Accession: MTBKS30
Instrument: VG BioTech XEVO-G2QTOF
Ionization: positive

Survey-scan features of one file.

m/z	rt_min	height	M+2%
483.212	4.89	1.1e3	-
561.162	4.89	1.1e3	-
652.208	4.89	5.8e2	-
1275.401	4.89	6.6e2	-
610.166	4.89	5.2e2	-
449.103	4.89	5.0e2	-
787.315	4.90	8.6e2	-
1186.524	4.90	4.7e2	-
691.216	4.90	7.3e2	-
163.042	4.90	7.1e2	-
1186.557	4.90	6.5e2	-
305.247	4.90	5.3e2	-
562.161	4.90	4.7e2	-
501.212	4.90	1.1e3	-
579.153	4.90	6.5e2	-
689.239	4.90	6.0e2	-
484.201	4.90	6.1e2	-
609.165	4.90	1.3e3	-
657.173	4.90	8.8e2	-
137.097	4.90	7.5e2	-
511.202	4.91	5.3e2	-
422.177	4.91	5.7e2	-
449.111	4.91	6.8e2	-
502.274	4.91	1.3e3	-
662.236	4.91	1.2e3	-
690.249	4.91	6.4e2	-
1105.430	4.91	1.1e3	-
539.347	4.91	6.6e2	-
503.267	4.91	5.8e2	-
496.166	4.91	5.6e2	-
323.255	4.92	7.7e2	-
689.232	4.92	7.0e2	-
496.158	4.92	6.4e2	-
441.201	4.92	6.1e2	-
630.261	4.92	5.7e2	-
630.287	4.92	7.9e2	-
535.353	4.92	4.6e2	-
498.265	4.92	1.1e3	-
579.164	4.92	5.8e2	-
535.363	4.92	4.9e2	-
913.415	4.92	5.8e2	-
314.141	4.93	1.1e3	-
137.096	4.93	1.2e3	-
787.302	4.93	8.1e2	-
662.228	4.93	7.9e2	-
1129.435	4.93	1.2e3	-
323.260	4.93	6.1e2	-
134.104	4.93	5.3e2	-
550.127	4.93	4.9e2	-
157.122	4.93	1.2e3	-
422.184	4.93	9.5e2	-
459.217	4.93	6.6e2	-
339.252	4.94	8.3e2	-
339.256	4.94	5.5e2	-
207.138	4.94	4.8e2	-
631.262	4.94	4.8e2	-
321.244	4.94	7.3e2	-
777.264	4.94	7.1e2	-
127.039	4.94	4.7e2	-
662.256	4.94	6.3e2	-
301.165	4.94	5.3e2	-
1129.452	4.94	5.2e2	-
527.187	4.94	5.1e2	-
319.177	4.94	6.5e2	-
519.185	4.94	1.5e3	-
621.280	4.94	5.5e2	-
145.050	4.94	5.3e2	-
325.112	4.95	8.0e2	-
325.117	4.95	6.2e2	-
631.278	4.96	1.5e3	-
163.038	4.96	6.6e2	-
662.240	4.96	6.3e2	-
690.225	4.96	8.7e2	-
631.292	4.96	7.9e2	-
678.261	4.96	1.0e3	-
834.266	4.96	7.2e2	-
661.274	4.97	5.3e2	-
573.296	4.97	5.7e2	-
211.169	4.97	1.2e3	-
612.264	4.97	5.1e2	-
834.283	4.98	6.8e2	-
111.020	4.98	6.1e2	-
459.220	4.98	1.1e3	-
411.235	4.98	9.9e2	-
655.164	4.98	7.1e2	-
662.261	4.98	4.7e2	-
411.239	4.98	1.0e3	-
631.272	4.98	8.5e2	-
207.065	4.99	8.3e2	-
573.292	4.99	4.9e2	-
158.959	5.00	7.4e2	-
529.203	5.00	5.0e2	-
777.256	5.01	6.8e2	-
111.020	5.01	4.9e2	-
449.116	5.02	5.1e2	-
249.189	5.02	1.1e3	-
646.265	5.02	8.6e2	-
207.067	5.02	8.2e2	-
1249.310	5.03	7.7e2	-
209.157	5.03	5.2e2	-
